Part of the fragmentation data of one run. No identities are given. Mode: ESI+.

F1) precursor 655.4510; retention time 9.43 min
Mz = 271.152 | height = 67
Mz = 284.905 | height = 50
Mz = 314.886 | height = 48
Mz = 587.365 | height = 120
Mz = 587.466 | height = 1000
Mz = 588.370 | height = 49
Mz = 588.473 | height = 335
Mz = 589.412 | height = 47
Mz = 589.479 | height = 55
Mz = 653.374 | height = 45

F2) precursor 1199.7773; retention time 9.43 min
Mz = 226.948 | height = 38
Mz = 294.884 | height = 28
Mz = 294.932 | height = 49
Mz = 352.888 | height = 34
Mz = 362.940 | height = 49
Mz = 430.895 | height = 42
Mz = 498.906 | height = 57
Mz = 1197.728 | height = 41
Mz = 1197.779 | height = 58
Mz = 1199.774 | height = 1000

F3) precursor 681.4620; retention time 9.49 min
Mz = 270.981 | height = 41
Mz = 311.252 | height = 36
Mz = 549.459 | height = 37
Mz = 613.363 | height = 67
Mz = 613.470 | height = 1000
Mz = 614.370 | height = 46
Mz = 614.486 | height = 475
Mz = 615.474 | height = 139
Mz = 678.502 | height = 40
Mz = 679.508 | height = 54

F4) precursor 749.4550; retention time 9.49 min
Mz = 158.969 | height = 76
Mz = 200.952 | height = 66
Mz = 216.922 | height = 87
Mz = 226.948 | height = 78
Mz = 613.368 | height = 55
Mz = 613.474 | height = 1000
Mz = 614.482 | height = 321
Mz = 615.494 | height = 143
Mz = 747.507 | height = 66
Mz = 747.557 | height = 59

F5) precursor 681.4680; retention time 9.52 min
Mz = 158.968 | height = 102
Mz = 200.935 | height = 92
Mz = 216.926 | height = 67
Mz = 270.978 | height = 54
Mz = 561.426 | height = 53
Mz = 613.354 | height = 60
Mz = 613.412 | height = 230
Mz = 613.476 | height = 1000
Mz = 614.482 | height = 249
Mz = 615.491 | height = 119

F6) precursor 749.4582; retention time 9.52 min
Mz = 175.031 | height = 64
Mz = 226.946 | height = 107
Mz = 270.981 | height = 79
Mz = 613.372 | height = 83
Mz = 613.480 | height = 1000
Mz = 614.394 | height = 104
Mz = 614.485 | height = 396
Mz = 615.482 | height = 75
Mz = 747.497 | height = 102
Mz = 747.543 | height = 88

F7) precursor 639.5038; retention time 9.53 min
Mz = 125.135 | height = 81
Mz = 158.968 | height = 84
Mz = 200.957 | height = 202
Mz = 311.289 | height = 92
Mz = 336.919 | height = 64
Mz = 359.245 | height = 64
Mz = 374.289 | height = 60
Mz = 637.466 | height = 67
Mz = 637.512 | height = 117
Mz = 639.510 | height = 1000

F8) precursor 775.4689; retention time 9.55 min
Mz = 158.970 | height = 56
Mz = 200.957 | height = 72
Mz = 226.951 | height = 76
Mz = 336.919 | height = 57
Mz = 639.497 | height = 1000
Mz = 640.413 | height = 60
Mz = 640.503 | height = 501
Mz = 641.503 | height = 73
Mz = 642.479 | height = 51
Mz = 773.568 | height = 113

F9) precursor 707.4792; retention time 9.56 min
Mz = 200.952 | height = 91
Mz = 226.949 | height = 58
Mz = 325.189 | height = 39
Mz = 325.211 | height = 40
Mz = 575.466 | height = 39
Mz = 639.334 | height = 61
Mz = 639.495 | height = 1000
Mz = 640.499 | height = 365
Mz = 641.487 | height = 115
Mz = 705.529 | height = 60

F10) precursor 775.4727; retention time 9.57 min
Mz = 158.963 | height = 107
Mz = 200.952 | height = 189
Mz = 226.955 | height = 219
Mz = 639.498 | height = 1000
Mz = 640.404 | height = 58
Mz = 640.495 | height = 441
Mz = 641.462 | height = 73
Mz = 641.504 | height = 102
Mz = 772.646 | height = 57
Mz = 773.592 | height = 92

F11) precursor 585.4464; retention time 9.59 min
Mz = 120.988 | height = 42
Mz = 175.025 | height = 66
Mz = 226.950 | height = 95
Mz = 312.030 | height = 37
Mz = 312.937 | height = 34
Mz = 327.229 | height = 106
Mz = 529.370 | height = 135
Mz = 583.486 | height = 82
Mz = 585.442 | height = 1000

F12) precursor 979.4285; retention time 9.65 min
Mz = 158.924 | height = 71
Mz = 158.963 | height = 316
Mz = 200.968 | height = 52
Mz = 216.917 | height = 44
Mz = 226.951 | height = 1000
Mz = 243.949 | height = 62
Mz = 294.942 | height = 174
Mz = 362.905 | height = 68
Mz = 363.942 | height = 54
Mz = 430.919 | height = 52

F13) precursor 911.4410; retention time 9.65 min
Mz = 158.945 | height = 79
Mz = 158.967 | height = 429
Mz = 200.952 | height = 81
Mz = 216.928 | height = 78
Mz = 226.914 | height = 121
Mz = 226.952 | height = 1000
Mz = 294.939 | height = 192
Mz = 336.927 | height = 55
Mz = 639.503 | height = 109
Mz = 640.523 | height = 49

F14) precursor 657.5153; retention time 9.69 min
Mz = 216.922 | height = 67
Mz = 218.913 | height = 43
Mz = 226.953 | height = 166
Mz = 342.380 | height = 41
Mz = 455.367 | height = 42
Mz = 587.468 | height = 90
Mz = 588.465 | height = 66
Mz = 655.535 | height = 160
Mz = 657.508 | height = 1000

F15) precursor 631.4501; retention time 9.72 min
Mz = 158.963 | height = 92
Mz = 226.951 | height = 231
Mz = 301.210 | height = 47
Mz = 563.460 | height = 1000
Mz = 564.434 | height = 212
Mz = 564.469 | height = 313
Mz = 565.396 | height = 37
Mz = 565.464 | height = 109
Mz = 629.455 | height = 50
Mz = 629.507 | height = 56

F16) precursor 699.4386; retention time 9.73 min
Mz = 158.962 | height = 118
Mz = 226.950 | height = 264
Mz = 563.353 | height = 71
Mz = 563.458 | height = 1000
Mz = 564.299 | height = 38
Mz = 564.351 | height = 33
Mz = 564.472 | height = 249
Mz = 565.449 | height = 39
Mz = 697.425 | height = 36
Mz = 697.555 | height = 111

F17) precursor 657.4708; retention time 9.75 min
Mz = 589.479 | height = 1000
Mz = 590.481 | height = 485
Mz = 591.479 | height = 65
Mz = 654.511 | height = 40

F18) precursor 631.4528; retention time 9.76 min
Mz = 158.968 | height = 76
Mz = 226.951 | height = 129
Mz = 248.105 | height = 61
Mz = 294.923 | height = 66
Mz = 562.484 | height = 61
Mz = 563.456 | height = 1000
Mz = 564.474 | height = 276
Mz = 565.468 | height = 59
Mz = 571.381 | height = 70
Mz = 629.501 | height = 186

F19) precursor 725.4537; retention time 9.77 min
Mz = 589.478 | height = 255
Mz = 590.481 | height = 103
Mz = 685.433 | height = 1000
Mz = 686.439 | height = 426
Mz = 687.443 | height = 77

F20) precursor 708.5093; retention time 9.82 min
Mz = 439.192 | height = 148
Mz = 495.261 | height = 1000
Mz = 496.270 | height = 372
Mz = 551.328 | height = 934
Mz = 552.334 | height = 401
Mz = 607.393 | height = 811
Mz = 608.384 | height = 356
Mz = 639.494 | height = 166
Mz = 663.454 | height = 333
Mz = 664.457 | height = 151

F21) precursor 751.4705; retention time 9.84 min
Mz = 158.963 | height = 43
Mz = 615.492 | height = 1000
Mz = 616.376 | height = 63
Mz = 616.492 | height = 495
Mz = 617.454 | height = 56
Mz = 617.496 | height = 94
Mz = 618.506 | height = 35
Mz = 685.383 | height = 71
Mz = 685.435 | height = 179
Mz = 686.424 | height = 39

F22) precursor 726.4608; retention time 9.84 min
Mz = 589.478 | height = 38
Mz = 685.433 | height = 1000
Mz = 686.436 | height = 436
Mz = 687.439 | height = 107

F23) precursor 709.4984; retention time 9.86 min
Mz = 325.207 | height = 39
Mz = 495.259 | height = 131
Mz = 551.327 | height = 122
Mz = 552.322 | height = 46
Mz = 607.384 | height = 93
Mz = 641.508 | height = 1000
Mz = 642.510 | height = 427
Mz = 643.462 | height = 49
Mz = 643.520 | height = 91
Mz = 663.457 | height = 62

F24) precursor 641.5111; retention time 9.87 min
Mz = 577.482 | height = 56
Mz = 639.443 | height = 58
Mz = 639.500 | height = 53
Mz = 641.509 | height = 1000

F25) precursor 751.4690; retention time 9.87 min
Mz = 135.002 | height = 51
Mz = 158.962 | height = 72
Mz = 607.376 | height = 41
Mz = 615.406 | height = 141
Mz = 615.491 | height = 1000
Mz = 616.433 | height = 96
Mz = 616.503 | height = 367
Mz = 617.504 | height = 108
Mz = 685.447 | height = 139
Mz = 749.596 | height = 49

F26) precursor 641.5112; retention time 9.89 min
Mz = 282.247 | height = 61
Mz = 384.372 | height = 55
Mz = 613.413 | height = 68
Mz = 639.413 | height = 99
Mz = 639.499 | height = 87
Mz = 641.503 | height = 1000

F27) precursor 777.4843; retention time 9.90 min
Mz = 641.509 | height = 1000
Mz = 642.396 | height = 52
Mz = 642.511 | height = 404
Mz = 643.516 | height = 116
Mz = 775.536 | height = 34

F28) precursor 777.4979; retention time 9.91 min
Mz = 113.076 | height = 43
Mz = 207.105 | height = 34
Mz = 639.494 | height = 36
Mz = 641.334 | height = 67
Mz = 641.511 | height = 1000
Mz = 642.513 | height = 438
Mz = 643.428 | height = 40
Mz = 643.515 | height = 115
Mz = 644.509 | height = 38
Mz = 775.637 | height = 47

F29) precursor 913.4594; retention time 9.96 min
Mz = 158.965 | height = 402
Mz = 226.954 | height = 1000
Mz = 227.952 | height = 37
Mz = 294.939 | height = 130
Mz = 641.506 | height = 70

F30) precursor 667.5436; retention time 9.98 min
Mz = 226.947 | height = 53
Mz = 233.086 | height = 42
Mz = 603.466 | height = 81
Mz = 664.559 | height = 32
Mz = 665.529 | height = 50
Mz = 667.552 | height = 1000

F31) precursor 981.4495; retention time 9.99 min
Mz = 158.965 | height = 365
Mz = 226.952 | height = 1000
Mz = 227.956 | height = 73
Mz = 294.928 | height = 121
Mz = 641.501 | height = 44
Mz = 642.519 | height = 34
Mz = 643.480 | height = 35

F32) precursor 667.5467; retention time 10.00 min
Mz = 158.964 | height = 80
Mz = 226.950 | height = 130
Mz = 311.275 | height = 48
Mz = 439.195 | height = 43
Mz = 496.270 | height = 72
Mz = 552.329 | height = 39
Mz = 603.454 | height = 42
Mz = 603.506 | height = 79
Mz = 665.536 | height = 80
Mz = 667.547 | height = 1000

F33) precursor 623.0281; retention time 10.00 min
Mz = 216.923 | height = 223
Mz = 226.943 | height = 382
Mz = 248.977 | height = 157
Mz = 475.989 | height = 183
Mz = 477.983 | height = 341
Mz = 539.999 | height = 430
Mz = 557.952 | height = 144
Mz = 621.446 | height = 267
Mz = 621.494 | height = 220
Mz = 623.026 | height = 1000

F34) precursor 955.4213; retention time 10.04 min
Mz = 135.003 | height = 75
Mz = 158.930 | height = 41
Mz = 158.964 | height = 330
Mz = 159.964 | height = 38
Mz = 172.934 | height = 37
Mz = 226.951 | height = 1000
Mz = 227.948 | height = 45
Mz = 270.972 | height = 47
Mz = 294.940 | height = 192
Mz = 615.484 | height = 98

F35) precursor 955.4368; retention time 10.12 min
Mz = 158.964 | height = 349
Mz = 178.898 | height = 57
Mz = 216.919 | height = 55
Mz = 226.951 | height = 1000
Mz = 251.110 | height = 56
Mz = 270.983 | height = 80
Mz = 294.918 | height = 144
Mz = 294.937 | height = 136
Mz = 362.912 | height = 75
Mz = 484.942 | height = 55

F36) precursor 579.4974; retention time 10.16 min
Mz = 158.968 | height = 1000
Mz = 577.461 | height = 769

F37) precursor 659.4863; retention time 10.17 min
Mz = 301.207 | height = 90
Mz = 316.989 | height = 35
Mz = 589.481 | height = 93
Mz = 590.477 | height = 45
Mz = 590.533 | height = 36
Mz = 591.326 | height = 48
Mz = 591.380 | height = 46
Mz = 591.494 | height = 1000
Mz = 592.493 | height = 587
Mz = 593.495 | height = 131

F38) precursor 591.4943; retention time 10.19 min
Mz = 239.159 | height = 42
Mz = 588.524 | height = 94
Mz = 589.382 | height = 48
Mz = 589.496 | height = 178
Mz = 589.540 | height = 54
Mz = 591.494 | height = 1000

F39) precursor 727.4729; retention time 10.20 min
Mz = 158.964 | height = 39
Mz = 591.497 | height = 1000
Mz = 592.497 | height = 328
Mz = 593.499 | height = 87
Mz = 685.436 | height = 220
Mz = 686.354 | height = 34
Mz = 686.434 | height = 91
Mz = 725.591 | height = 130

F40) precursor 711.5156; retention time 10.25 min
Mz = 327.226 | height = 100
Mz = 642.534 | height = 49
Mz = 643.458 | height = 219
Mz = 643.528 | height = 1000
Mz = 644.394 | height = 39
Mz = 644.526 | height = 413
Mz = 645.469 | height = 37
Mz = 645.511 | height = 86
Mz = 645.546 | height = 81
Mz = 708.507 | height = 36

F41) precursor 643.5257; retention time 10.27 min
Mz = 340.272 | height = 37
Mz = 641.481 | height = 57
Mz = 643.522 | height = 1000

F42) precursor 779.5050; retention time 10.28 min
Mz = 176.970 | height = 32
Mz = 205.087 | height = 31
Mz = 643.525 | height = 1000
Mz = 644.462 | height = 89
Mz = 644.531 | height = 496
Mz = 645.512 | height = 108
Mz = 703.586 | height = 35
Mz = 779.501 | height = 42

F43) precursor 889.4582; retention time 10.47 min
Mz = 158.963 | height = 329
Mz = 179.106 | height = 36
Mz = 226.949 | height = 1000
Mz = 227.952 | height = 43
Mz = 294.937 | height = 122
Mz = 617.505 | height = 77

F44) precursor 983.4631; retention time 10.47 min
Mz = 158.962 | height = 286
Mz = 226.951 | height = 1000
Mz = 252.881 | height = 36
Mz = 252.967 | height = 32
Mz = 294.936 | height = 137
Mz = 362.893 | height = 30
Mz = 643.501 | height = 40
Mz = 643.551 | height = 35
Mz = 713.279 | height = 31

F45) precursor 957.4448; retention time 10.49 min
Mz = 156.991 | height = 34
Mz = 158.964 | height = 331
Mz = 226.951 | height = 1000
Mz = 227.955 | height = 33
Mz = 294.931 | height = 104
Mz = 617.513 | height = 45
Mz = 953.757 | height = 30

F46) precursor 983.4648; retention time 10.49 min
Mz = 158.964 | height = 558
Mz = 216.925 | height = 53
Mz = 226.849 | height = 35
Mz = 226.914 | height = 135
Mz = 226.953 | height = 1000
Mz = 227.953 | height = 53
Mz = 294.933 | height = 162
Mz = 362.918 | height = 66
Mz = 643.513 | height = 58
Mz = 643.554 | height = 44

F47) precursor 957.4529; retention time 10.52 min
Mz = 158.966 | height = 374
Mz = 204.061 | height = 35
Mz = 226.950 | height = 1000
Mz = 227.946 | height = 53
Mz = 257.136 | height = 36
Mz = 270.927 | height = 48
Mz = 270.982 | height = 42
Mz = 294.939 | height = 120
Mz = 362.925 | height = 36
Mz = 955.765 | height = 34

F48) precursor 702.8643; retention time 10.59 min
Mz = 158.964 | height = 237
Mz = 159.971 | height = 34
Mz = 204.911 | height = 41
Mz = 226.954 | height = 1000
Mz = 252.087 | height = 40
Mz = 294.938 | height = 133
Mz = 362.936 | height = 86
Mz = 375.340 | height = 40
Mz = 699.621 | height = 37

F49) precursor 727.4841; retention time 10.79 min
Mz = 158.954 | height = 94
Mz = 226.929 | height = 61
Mz = 356.807 | height = 57
Mz = 592.465 | height = 60
Mz = 616.564 | height = 53
Mz = 685.432 | height = 646
Mz = 686.436 | height = 242
Mz = 687.451 | height = 106
Mz = 725.597 | height = 58
Mz = 727.482 | height = 1000

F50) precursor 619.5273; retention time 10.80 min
Mz = 331.944 | height = 309
Mz = 395.954 | height = 273
Mz = 415.969 | height = 244
Mz = 455.992 | height = 325
Mz = 540.006 | height = 1000
Mz = 558.007 | height = 345
Mz = 617.482 | height = 262
Mz = 617.517 | height = 405
Mz = 617.569 | height = 377
Mz = 619.518 | height = 868

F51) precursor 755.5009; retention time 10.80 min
Mz = 158.962 | height = 123
Mz = 317.198 | height = 53
Mz = 617.501 | height = 130
Mz = 618.505 | height = 103
Mz = 619.360 | height = 50
Mz = 619.525 | height = 1000
Mz = 620.530 | height = 502
Mz = 621.525 | height = 104
Mz = 753.613 | height = 78
Mz = 753.689 | height = 49

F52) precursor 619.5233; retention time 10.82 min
Mz = 213.006 | height = 151
Mz = 413.975 | height = 197
Mz = 415.976 | height = 173
Mz = 476.000 | height = 198
Mz = 477.992 | height = 188
Mz = 540.007 | height = 243
Mz = 558.019 | height = 146
Mz = 616.567 | height = 161
Mz = 617.494 | height = 215
Mz = 619.527 | height = 1000

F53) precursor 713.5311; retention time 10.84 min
Mz = 643.533 | height = 32
Mz = 645.341 | height = 33
Mz = 645.420 | height = 58
Mz = 645.543 | height = 1000
Mz = 646.548 | height = 433
Mz = 647.553 | height = 140

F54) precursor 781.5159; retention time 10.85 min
Mz = 158.964 | height = 73
Mz = 645.379 | height = 33
Mz = 645.540 | height = 1000
Mz = 646.416 | height = 42
Mz = 646.548 | height = 505
Mz = 647.554 | height = 159

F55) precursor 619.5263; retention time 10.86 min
Mz = 393.973 | height = 281
Mz = 413.978 | height = 209
Mz = 477.986 | height = 515
Mz = 540.021 | height = 671
Mz = 558.020 | height = 406
Mz = 616.463 | height = 219
Mz = 616.569 | height = 207
Mz = 617.422 | height = 250
Mz = 617.496 | height = 451
Mz = 619.526 | height = 1000

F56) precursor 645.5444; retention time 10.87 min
Mz = 137.004 | height = 53
Mz = 264.257 | height = 78
Mz = 643.499 | height = 60
Mz = 643.558 | height = 117
Mz = 645.540 | height = 1000

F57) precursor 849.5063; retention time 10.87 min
Mz = 158.966 | height = 1000
Mz = 159.965 | height = 57
Mz = 162.051 | height = 45
Mz = 226.032 | height = 53
Mz = 226.950 | height = 633
Mz = 318.184 | height = 44
Mz = 645.544 | height = 463
Mz = 646.466 | height = 51
Mz = 646.545 | height = 152
Mz = 647.552 | height = 49

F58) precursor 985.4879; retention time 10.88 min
Mz = 158.964 | height = 324
Mz = 226.951 | height = 1000
Mz = 227.954 | height = 38
Mz = 294.931 | height = 185
Mz = 362.928 | height = 49

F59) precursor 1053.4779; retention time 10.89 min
Mz = 158.966 | height = 304
Mz = 226.952 | height = 1000
Mz = 294.883 | height = 35
Mz = 294.934 | height = 130
Mz = 362.921 | height = 168
Mz = 363.916 | height = 41
Mz = 430.877 | height = 41

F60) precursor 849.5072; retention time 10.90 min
Mz = 158.933 | height = 74
Mz = 158.965 | height = 1000
Mz = 184.977 | height = 55
Mz = 226.953 | height = 927
Mz = 288.128 | height = 55
Mz = 645.379 | height = 62
Mz = 645.541 | height = 611
Mz = 646.509 | height = 133
Mz = 646.544 | height = 139
Mz = 647.547 | height = 76

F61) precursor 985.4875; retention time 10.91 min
Mz = 158.966 | height = 403
Mz = 226.952 | height = 1000
Mz = 227.957 | height = 47
Mz = 294.935 | height = 147
Mz = 850.685 | height = 30

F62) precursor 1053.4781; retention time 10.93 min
Mz = 158.965 | height = 173
Mz = 226.952 | height = 1000
Mz = 228.960 | height = 37
Mz = 267.008 | height = 33
Mz = 270.986 | height = 35
Mz = 294.946 | height = 215
Mz = 362.927 | height = 162
Mz = 430.898 | height = 63

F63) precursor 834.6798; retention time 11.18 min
Mz = 158.948 | height = 56
Mz = 158.967 | height = 169
Mz = 226.952 | height = 1000
Mz = 294.898 | height = 50
Mz = 294.940 | height = 136
Mz = 357.130 | height = 50
Mz = 362.920 | height = 324
Mz = 430.822 | height = 52
Mz = 430.901 | height = 61
Mz = 834.682 | height = 339

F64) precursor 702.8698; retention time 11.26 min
Mz = 156.989 | height = 33
Mz = 158.964 | height = 257
Mz = 226.952 | height = 1000
Mz = 227.949 | height = 46
Mz = 294.921 | height = 54
Mz = 362.931 | height = 102

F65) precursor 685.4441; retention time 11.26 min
Mz = 158.957 | height = 52
Mz = 226.950 | height = 46
Mz = 280.989 | height = 61
Mz = 317.204 | height = 169
Mz = 318.227 | height = 62
Mz = 619.424 | height = 54
Mz = 619.506 | height = 218
Mz = 619.545 | height = 132
Mz = 620.547 | height = 98
Mz = 685.443 | height = 1000

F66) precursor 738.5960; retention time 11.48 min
Mz = 135.008 | height = 91
Mz = 158.965 | height = 72
Mz = 180.074 | height = 47
Mz = 226.955 | height = 225
Mz = 227.945 | height = 81
Mz = 262.118 | height = 47
Mz = 431.936 | height = 57
Mz = 670.611 | height = 1000
Mz = 671.615 | height = 749
Mz = 672.607 | height = 133

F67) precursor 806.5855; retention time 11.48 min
Mz = 158.966 | height = 103
Mz = 162.998 | height = 66
Mz = 172.989 | height = 62
Mz = 226.951 | height = 463
Mz = 248.089 | height = 59
Mz = 272.040 | height = 56
Mz = 450.323 | height = 54
Mz = 670.611 | height = 1000
Mz = 671.618 | height = 316
Mz = 672.622 | height = 156

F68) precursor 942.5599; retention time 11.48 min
Mz = 158.966 | height = 233
Mz = 226.907 | height = 114
Mz = 226.952 | height = 1000
Mz = 294.932 | height = 136
Mz = 362.893 | height = 54
Mz = 430.901 | height = 49
Mz = 670.507 | height = 44
Mz = 670.620 | height = 150
Mz = 671.610 | height = 79
Mz = 939.751 | height = 81

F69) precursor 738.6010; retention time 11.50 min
Mz = 158.969 | height = 77
Mz = 200.945 | height = 74
Mz = 226.953 | height = 163
Mz = 669.566 | height = 44
Mz = 670.424 | height = 49
Mz = 670.505 | height = 91
Mz = 670.611 | height = 1000
Mz = 671.614 | height = 534
Mz = 672.627 | height = 114
Mz = 673.574 | height = 57

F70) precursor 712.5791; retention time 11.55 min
Mz = 158.968 | height = 73
Mz = 226.952 | height = 102
Mz = 270.985 | height = 62
Mz = 318.936 | height = 51
Mz = 644.447 | height = 82
Mz = 644.586 | height = 1000
Mz = 645.593 | height = 407
Mz = 646.618 | height = 100
Mz = 647.547 | height = 118
Mz = 709.601 | height = 54

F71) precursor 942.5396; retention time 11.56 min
Mz = 158.964 | height = 299
Mz = 226.901 | height = 77
Mz = 226.951 | height = 1000
Mz = 270.976 | height = 98
Mz = 362.928 | height = 143
Mz = 430.898 | height = 89
Mz = 498.901 | height = 80
Mz = 670.608 | height = 169
Mz = 671.565 | height = 87
Mz = 940.762 | height = 89

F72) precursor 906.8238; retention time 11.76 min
Mz = 158.951 | height = 83
Mz = 226.906 | height = 82
Mz = 226.950 | height = 1000
Mz = 270.969 | height = 36
Mz = 294.894 | height = 36
Mz = 294.936 | height = 245
Mz = 362.924 | height = 356
Mz = 430.905 | height = 202
Mz = 498.896 | height = 77
Mz = 566.875 | height = 38

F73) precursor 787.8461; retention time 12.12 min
Mz = 107.960 | height = 93
Mz = 158.964 | height = 341
Mz = 176.070 | height = 86
Mz = 200.955 | height = 142
Mz = 226.890 | height = 98
Mz = 226.952 | height = 1000
Mz = 243.944 | height = 315
Mz = 311.934 | height = 112
Mz = 430.901 | height = 98
Mz = 785.723 | height = 95

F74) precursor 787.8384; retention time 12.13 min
Mz = 158.964 | height = 249
Mz = 184.076 | height = 76
Mz = 200.954 | height = 87
Mz = 226.951 | height = 1000
Mz = 243.942 | height = 466
Mz = 244.955 | height = 71
Mz = 294.944 | height = 89
Mz = 312.041 | height = 67
Mz = 362.925 | height = 129
Mz = 785.698 | height = 91

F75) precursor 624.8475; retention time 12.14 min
Mz = 158.966 | height = 202
Mz = 200.953 | height = 209
Mz = 216.901 | height = 122
Mz = 216.925 | height = 155
Mz = 226.951 | height = 354
Mz = 477.983 | height = 126
Mz = 539.998 | height = 115
Mz = 621.924 | height = 166
Mz = 622.029 | height = 1000
Mz = 623.025 | height = 183

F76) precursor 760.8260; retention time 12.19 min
Mz = 158.965 | height = 175
Mz = 184.062 | height = 68
Mz = 200.955 | height = 239
Mz = 216.924 | height = 350
Mz = 226.951 | height = 1000
Mz = 294.938 | height = 72
Mz = 320.859 | height = 56
Mz = 352.899 | height = 169
Mz = 362.926 | height = 63
Mz = 420.872 | height = 76

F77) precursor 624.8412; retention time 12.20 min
Mz = 200.951 | height = 102
Mz = 216.921 | height = 172
Mz = 218.924 | height = 61
Mz = 226.947 | height = 185
Mz = 413.987 | height = 72
Mz = 475.989 | height = 49
Mz = 477.985 | height = 76
Mz = 540.004 | height = 191
Mz = 622.027 | height = 1000
Mz = 623.028 | height = 178

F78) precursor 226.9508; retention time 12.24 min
Mz = 107.065 | height = 50
Mz = 120.963 | height = 47
Mz = 162.992 | height = 1000
Mz = 163.977 | height = 59
Mz = 163.998 | height = 74
Mz = 164.984 | height = 225
Mz = 172.983 | height = 150

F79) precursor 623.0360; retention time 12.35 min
Mz = 331.950 | height = 166
Mz = 351.958 | height = 116
Mz = 393.965 | height = 222
Mz = 413.976 | height = 194
Mz = 455.983 | height = 182
Mz = 475.992 | height = 190
Mz = 477.991 | height = 371
Mz = 540.007 | height = 1000
Mz = 558.016 | height = 258
Mz = 623.030 | height = 921

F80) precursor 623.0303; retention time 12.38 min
Mz = 393.971 | height = 240
Mz = 413.973 | height = 174
Mz = 415.968 | height = 126
Mz = 455.993 | height = 202
Mz = 475.991 | height = 138
Mz = 477.985 | height = 336
Mz = 540.005 | height = 1000
Mz = 541.014 | height = 119
Mz = 558.015 | height = 262
Mz = 623.034 | height = 882

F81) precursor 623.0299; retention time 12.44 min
Mz = 331.952 | height = 128
Mz = 393.969 | height = 214
Mz = 413.975 | height = 152
Mz = 415.973 | height = 175
Mz = 455.987 | height = 274
Mz = 475.987 | height = 176
Mz = 477.988 | height = 367
Mz = 540.006 | height = 1000
Mz = 558.018 | height = 332
Mz = 623.033 | height = 879

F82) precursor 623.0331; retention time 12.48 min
Mz = 331.952 | height = 182
Mz = 393.969 | height = 219
Mz = 413.978 | height = 170
Mz = 455.987 | height = 205
Mz = 475.992 | height = 219
Mz = 477.987 | height = 438
Mz = 540.006 | height = 1000
Mz = 541.013 | height = 162
Mz = 558.014 | height = 304
Mz = 623.032 | height = 952

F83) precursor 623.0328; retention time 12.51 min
Mz = 331.954 | height = 149
Mz = 393.968 | height = 217
Mz = 413.976 | height = 136
Mz = 415.970 | height = 121
Mz = 455.982 | height = 229
Mz = 475.992 | height = 253
Mz = 477.985 | height = 379
Mz = 540.004 | height = 1000
Mz = 558.015 | height = 312
Mz = 623.032 | height = 910

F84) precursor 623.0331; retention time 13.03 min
Mz = 331.954 | height = 120
Mz = 393.968 | height = 208
Mz = 413.976 | height = 153
Mz = 415.972 | height = 161
Mz = 455.988 | height = 206
Mz = 475.993 | height = 230
Mz = 477.988 | height = 354
Mz = 540.006 | height = 941
Mz = 558.016 | height = 339
Mz = 623.031 | height = 1000

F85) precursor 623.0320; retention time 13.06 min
Mz = 393.965 | height = 203
Mz = 413.980 | height = 147
Mz = 415.971 | height = 153
Mz = 455.984 | height = 211
Mz = 475.992 | height = 202
Mz = 477.989 | height = 411
Mz = 540.006 | height = 980
Mz = 541.006 | height = 142
Mz = 558.015 | height = 371
Mz = 623.032 | height = 1000

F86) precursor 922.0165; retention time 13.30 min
Mz = 301.124 | height = 60
Mz = 302.129 | height = 55
Mz = 414.940 | height = 43
Mz = 494.920 | height = 42
Mz = 622.040 | height = 65
Mz = 922.016 | height = 1000

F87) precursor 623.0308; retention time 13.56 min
Mz = 331.953 | height = 127
Mz = 393.968 | height = 228
Mz = 413.976 | height = 154
Mz = 455.988 | height = 208
Mz = 475.993 | height = 242
Mz = 477.989 | height = 455
Mz = 540.006 | height = 998
Mz = 541.009 | height = 122
Mz = 558.018 | height = 384
Mz = 623.032 | height = 1000

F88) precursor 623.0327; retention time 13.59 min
Mz = 331.952 | height = 136
Mz = 393.970 | height = 250
Mz = 413.975 | height = 160
Mz = 415.971 | height = 141
Mz = 455.989 | height = 197
Mz = 475.993 | height = 219
Mz = 477.987 | height = 360
Mz = 540.006 | height = 1000
Mz = 558.017 | height = 327
Mz = 623.031 | height = 992

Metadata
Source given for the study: animalia
Instrument: maXis
Preparation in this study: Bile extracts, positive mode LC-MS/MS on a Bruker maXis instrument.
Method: positive mode LC-MS/MS, maXis
Material: bile
Dataset: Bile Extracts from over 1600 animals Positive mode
